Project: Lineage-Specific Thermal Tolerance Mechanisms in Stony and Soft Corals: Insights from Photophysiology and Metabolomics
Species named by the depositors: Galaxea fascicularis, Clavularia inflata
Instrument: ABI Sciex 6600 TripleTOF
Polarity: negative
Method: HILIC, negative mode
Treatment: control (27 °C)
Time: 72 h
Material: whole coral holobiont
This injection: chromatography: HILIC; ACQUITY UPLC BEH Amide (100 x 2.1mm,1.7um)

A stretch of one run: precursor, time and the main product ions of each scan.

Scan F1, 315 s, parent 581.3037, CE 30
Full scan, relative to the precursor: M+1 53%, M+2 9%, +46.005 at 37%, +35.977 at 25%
# mz,INTENSITY
581.3033,999
581.3224,396
581.2421,38

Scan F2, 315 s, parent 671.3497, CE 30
# mz,INTENSITY
627.3223,999
583.2941,917
641.2717,385
653.3536,194
627.3480,190

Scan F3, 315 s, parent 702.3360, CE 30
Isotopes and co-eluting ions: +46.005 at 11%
# mz,INTENSITY
702.3366,999
496.9617,125
684.3469,37

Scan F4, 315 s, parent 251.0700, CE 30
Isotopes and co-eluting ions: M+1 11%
# mz,INTENSITY
136.9921,999
61.9886,224

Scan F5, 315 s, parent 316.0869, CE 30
# mz,INTENSITY
61.9887,999

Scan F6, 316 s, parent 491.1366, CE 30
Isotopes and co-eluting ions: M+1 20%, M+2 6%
# mz,INTENSITY
61.9880,999

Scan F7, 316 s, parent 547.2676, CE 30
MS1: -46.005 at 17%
# mz,INTENSITY
503.2542,999
473.2372,831

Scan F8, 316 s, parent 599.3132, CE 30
# mz,INTENSITY
150.9930,999
128.0312,552

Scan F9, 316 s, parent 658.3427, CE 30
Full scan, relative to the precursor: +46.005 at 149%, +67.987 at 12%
# mz,INTENSITY
658.3383,999
614.2877,364
640.3197,297

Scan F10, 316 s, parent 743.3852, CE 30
# mz,INTENSITY
743.3885,999
725.3693,80
740.9803,54

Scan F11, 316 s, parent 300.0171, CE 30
# mz,INTENSITY
226.0170,999
200.0399,939
256.0348,851
228.0363,401
256.0245,319
61.9869,209
184.0110,180

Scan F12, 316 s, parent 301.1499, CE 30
# mz,INTENSITY
159.0130,999
88.0385,892
59.0101,730
115.0880,680
59.0166,365

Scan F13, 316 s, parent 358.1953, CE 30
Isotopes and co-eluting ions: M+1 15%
# mz,INTENSITY
314.2678,999
116.0726,971
61.9897,266
211.1446,164

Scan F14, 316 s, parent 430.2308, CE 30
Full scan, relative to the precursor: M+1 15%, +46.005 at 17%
# mz,INTENSITY
386.2071,999
223.1091,584
430.2296,487
61.9877,370
88.0395,330
395.1843,311
159.0739,197
386.1878,154
324.1521,141
395.2080,78
125.0351,44

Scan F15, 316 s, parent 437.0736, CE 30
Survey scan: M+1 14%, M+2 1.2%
# mz,INTENSITY
145.0105,999
231.0383,519
111.0099,489
141.0381,406
83.0151,378
99.0100,340
377.0606,190
111.0036,103
57.0343,74
200.0546,69

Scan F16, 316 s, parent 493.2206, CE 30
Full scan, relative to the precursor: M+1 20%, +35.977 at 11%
# mz,INTENSITY
430.2319,999
386.2110,487
223.1120,177
475.2159,94
61.9879,85
463.2681,70
275.1029,54

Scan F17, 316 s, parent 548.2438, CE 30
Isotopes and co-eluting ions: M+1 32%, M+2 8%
# mz,INTENSITY
61.9884,999
341.1337,907
485.2548,541
331.1820,149

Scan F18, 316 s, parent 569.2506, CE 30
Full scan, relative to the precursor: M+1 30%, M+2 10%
# mz,INTENSITY
569.2505,999
281.1381,22
263.1245,12
567.4369,9
415.1542,7
552.2286,6

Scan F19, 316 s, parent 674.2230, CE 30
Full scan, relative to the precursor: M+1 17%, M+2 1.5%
# mz,INTENSITY
656.3083,999
569.2435,582
628.2739,550
656.3348,375
628.2399,244
61.9882,230

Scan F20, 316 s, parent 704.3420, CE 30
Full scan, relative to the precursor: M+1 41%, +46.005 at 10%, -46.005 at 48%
# mz,INTENSITY
704.3488,999
630.3044,220
674.3433,195
660.3207,177
595.2637,122
660.3414,65

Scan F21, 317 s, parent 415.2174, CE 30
# mz,INTENSITY
61.9885,999
380.1902,96
186.1195,64
267.0936,38
323.1599,34
253.0693,22

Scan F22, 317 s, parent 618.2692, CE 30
# mz,INTENSITY
265.1512,999
141.0181,162

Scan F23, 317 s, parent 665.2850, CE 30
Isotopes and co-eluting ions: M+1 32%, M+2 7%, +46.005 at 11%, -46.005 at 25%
# mz,INTENSITY
665.2850,999
647.2473,92
591.2482,59
647.2809,49
605.3331,47
647.2609,37
621.2651,36
621.2949,24

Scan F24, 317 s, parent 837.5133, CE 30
# mz,INTENSITY
837.5208,999
837.4128,827
837.4941,620
837.5462,586
837.3364,276
837.3711,207
837.4620,103

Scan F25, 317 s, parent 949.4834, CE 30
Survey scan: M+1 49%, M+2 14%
# mz,INTENSITY
949.4935,999
949.4460,143
949.5404,119
949.4631,107
949.4102,71

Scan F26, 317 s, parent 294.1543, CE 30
# mz,INTENSITY
59.0153,999
193.0725,401
97.0305,256
109.0302,241
57.0338,44

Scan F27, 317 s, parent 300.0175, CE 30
# mz,INTENSITY
256.0329,999
200.0316,951
192.0306,799
228.0332,725
136.0419,448
86.9916,358
267.0043,314
226.0171,289
98.9898,191
174.0196,127
153.9997,119

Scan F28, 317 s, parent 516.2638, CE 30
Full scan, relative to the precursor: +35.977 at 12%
# mz,INTENSITY
516.2612,999
244.0794,262
323.1563,226

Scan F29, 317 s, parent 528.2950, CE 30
# mz,INTENSITY
528.2769,999
528.3123,954
528.3616,136
528.2132,45

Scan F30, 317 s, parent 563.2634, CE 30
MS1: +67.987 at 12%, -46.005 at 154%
# mz,INTENSITY
563.2687,999
533.2889,122

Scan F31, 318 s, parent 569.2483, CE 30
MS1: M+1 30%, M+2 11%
# mz,INTENSITY
569.2513,999
281.1346,26
525.2572,8

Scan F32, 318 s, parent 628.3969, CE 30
# mz,INTENSITY
628.3976,999
569.2543,238
584.3731,214
606.3265,55
538.1870,51

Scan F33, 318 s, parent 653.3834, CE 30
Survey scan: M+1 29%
# mz,INTENSITY
653.3745,999
653.3525,888
653.3984,851

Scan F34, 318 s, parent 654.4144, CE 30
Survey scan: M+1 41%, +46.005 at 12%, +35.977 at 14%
# mz,INTENSITY
654.4069,999
610.3930,732

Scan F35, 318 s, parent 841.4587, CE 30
# mz,INTENSITY
841.4453,999
841.2477,571
841.3149,428
841.4147,285

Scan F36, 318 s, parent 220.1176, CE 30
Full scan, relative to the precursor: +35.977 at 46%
# mz,INTENSITY
59.0142,999

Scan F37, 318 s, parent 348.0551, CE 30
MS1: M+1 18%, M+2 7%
# mz,INTENSITY
193.0316,999
167.0629,842
190.0538,713
271.0068,629
175.0299,624
208.0617,551
253.0051,500
297.0083,465
234.0549,412
138.9900,371
43.0015,324
120.9745,321
237.0465,311
226.0675,304
150.0539,275
152.0710,166
271.0246,148
148.0068,109

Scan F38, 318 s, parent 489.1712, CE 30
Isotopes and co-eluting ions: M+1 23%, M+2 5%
# mz,INTENSITY
244.0829,999
150.0558,182
226.0708,64
167.0574,39
182.0813,29
200.0929,29

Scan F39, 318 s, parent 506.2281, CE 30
# mz,INTENSITY
244.0856,999
476.1603,465
354.2110,401
462.2217,367
506.2254,288
488.0040,282
443.2192,269
406.0386,258
326.0715,231
164.0401,218
150.0513,157

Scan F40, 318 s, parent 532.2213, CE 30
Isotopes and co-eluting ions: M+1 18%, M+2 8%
# mz,INTENSITY
532.2249,999
265.1513,504
497.1941,414

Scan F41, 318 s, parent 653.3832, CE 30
# mz,INTENSITY
653.3890,999
593.2054,21

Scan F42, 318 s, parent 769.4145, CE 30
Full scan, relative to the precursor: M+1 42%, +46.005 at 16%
# mz,INTENSITY
769.4257,999
769.4019,749
769.5137,333
769.3424,166

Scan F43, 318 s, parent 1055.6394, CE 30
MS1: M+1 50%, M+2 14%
# mz,INTENSITY
1055.6533,999
1011.6569,251

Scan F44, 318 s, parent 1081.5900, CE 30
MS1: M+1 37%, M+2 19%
# mz,INTENSITY
1081.6078,999
1081.6926,38

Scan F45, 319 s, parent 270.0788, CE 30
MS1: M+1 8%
# mz,INTENSITY
42.9987,999

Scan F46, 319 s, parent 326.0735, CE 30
# mz,INTENSITY
251.0321,999
248.0527,530
141.0024,499
209.0101,486
244.0937,394
207.0438,363
167.0535,217
74.0056,217
249.0450,133

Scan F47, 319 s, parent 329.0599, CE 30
# mz,INTENSITY
167.0629,999
150.0571,700
244.0860,630
182.0853,408
61.9897,370
204.9130,289

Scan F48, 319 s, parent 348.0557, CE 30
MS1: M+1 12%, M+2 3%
# mz,INTENSITY
208.0613,999
237.0446,250
252.0657,248
271.0107,238
193.0360,167
190.0502,166
226.0708,154
234.0571,147
138.9858,106
167.0517,78
254.0113,77
150.0540,74
43.0013,71
253.0092,57
219.0330,53
120.9710,53
149.0475,44
297.0191,41

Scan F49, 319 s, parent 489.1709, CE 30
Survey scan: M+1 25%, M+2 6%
# mz,INTENSITY
244.0828,999
150.0564,159
226.0713,47
167.0577,39
182.0812,29
200.0905,27
168.0641,21

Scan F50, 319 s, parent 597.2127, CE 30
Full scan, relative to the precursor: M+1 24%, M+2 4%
# mz,INTENSITY
244.0822,999
150.0570,27

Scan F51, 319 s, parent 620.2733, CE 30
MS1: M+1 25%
# mz,INTENSITY
620.2708,999
590.2645,219
572.2516,68
602.2784,55
560.2360,49
590.2153,27
572.2645,27
602.2971,18
590.2860,18
244.0959,18
560.2529,9

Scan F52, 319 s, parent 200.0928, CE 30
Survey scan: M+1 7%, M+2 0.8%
# mz,INTENSITY
101.9754,999

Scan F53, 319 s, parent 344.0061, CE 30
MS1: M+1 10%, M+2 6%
# mz,INTENSITY
282.0305,999
100.9331,576
267.0033,504
248.9730,348
167.0708,285
165.0391,283
223.0182,263
180.0682,237
267.0193,216
242.0623,137
150.0608,108
100.9389,89

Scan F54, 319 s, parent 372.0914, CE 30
# mz,INTENSITY
257.1647,999
144.0788,499
143.0184,497
239.1531,161

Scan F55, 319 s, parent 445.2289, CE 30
# mz,INTENSITY
244.0882,999
380.1660,998
336.1847,938
267.0869,836
380.1833,749
59.0150,393

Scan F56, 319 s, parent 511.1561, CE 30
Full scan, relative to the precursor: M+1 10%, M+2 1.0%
# mz,INTENSITY
244.0825,999
150.0537,248
265.1480,139
182.0774,115
266.0610,104
208.0526,92
200.0845,90
226.0720,64
266.1487,35
226.0857,32

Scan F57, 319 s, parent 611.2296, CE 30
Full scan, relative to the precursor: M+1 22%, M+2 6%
# mz,INTENSITY
244.0825,999
567.3019,42
150.0614,34

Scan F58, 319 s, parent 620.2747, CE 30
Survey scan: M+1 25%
# mz,INTENSITY
620.2720,999
590.2579,207
602.2642,64
560.2496,46
576.3199,31
244.0838,17
576.2949,5
572.2545,5

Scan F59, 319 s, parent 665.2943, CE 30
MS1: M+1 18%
# mz,INTENSITY
647.2686,999

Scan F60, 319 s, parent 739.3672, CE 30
# mz,INTENSITY
695.3648,999
739.3677,257
244.0860,148

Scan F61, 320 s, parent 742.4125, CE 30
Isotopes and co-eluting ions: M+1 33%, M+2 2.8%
# mz,INTENSITY
742.4136,999
698.3840,175
644.7362,15
740.0414,12

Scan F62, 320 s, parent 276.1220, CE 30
# mz,INTENSITY
159.9596,999
87.0556,295

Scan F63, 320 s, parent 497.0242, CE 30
# mz,INTENSITY
497.0213,999
404.9775,248
236.8655,243
152.9963,130
453.2330,75
171.0099,34
245.0414,28
78.9592,16

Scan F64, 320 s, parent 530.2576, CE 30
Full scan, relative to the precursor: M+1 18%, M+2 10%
# mz,INTENSITY
530.2570,999
500.2479,120
512.2501,63
500.2271,62
272.1327,39
500.2738,27
486.2318,26
327.1718,22
369.1711,8

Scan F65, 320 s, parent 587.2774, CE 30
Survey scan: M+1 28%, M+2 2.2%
# mz,INTENSITY
587.2785,999
557.2730,77
569.2762,41
557.2433,26
329.1625,11
527.1198,11
569.2279,7

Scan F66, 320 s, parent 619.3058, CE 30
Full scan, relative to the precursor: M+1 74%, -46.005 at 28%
# mz,INTENSITY
575.2803,999
545.2818,420
601.3085,120
557.2851,77

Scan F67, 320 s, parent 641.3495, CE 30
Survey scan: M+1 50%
# mz,INTENSITY
597.3293,999
641.3480,324
579.3169,289
537.3034,137
440.2496,63
511.2960,36
623.3373,34
513.3098,20

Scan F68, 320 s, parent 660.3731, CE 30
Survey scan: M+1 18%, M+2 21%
# mz,INTENSITY
660.3760,999
616.3115,71
597.3148,47
630.3374,24
554.6893,11

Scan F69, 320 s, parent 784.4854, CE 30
# mz,INTENSITY
784.4935,999
624.7849,19
59.0106,8

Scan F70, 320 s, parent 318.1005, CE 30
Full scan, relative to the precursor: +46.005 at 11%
# mz,INTENSITY
148.0117,999
169.0867,667
70.0304,516

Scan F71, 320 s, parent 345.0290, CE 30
# mz,INTENSITY
220.8839,999
167.0598,695
150.0568,329
59.0171,138
182.0781,121

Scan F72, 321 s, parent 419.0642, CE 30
# mz,INTENSITY
145.0136,999
419.0605,606
359.0305,467
112.9875,210
320.8355,177
359.0651,168
359.0497,150
231.0381,120
84.9888,73

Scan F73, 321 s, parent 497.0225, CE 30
# mz,INTENSITY
497.0269,999
236.8601,248
152.9952,200
404.9754,198
171.0025,176
336.8054,148
422.9853,111
201.0172,102
292.8314,92
354.8090,67
334.8329,49

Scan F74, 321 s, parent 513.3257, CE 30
# mz,INTENSITY
513.3333,999
172.1059,89
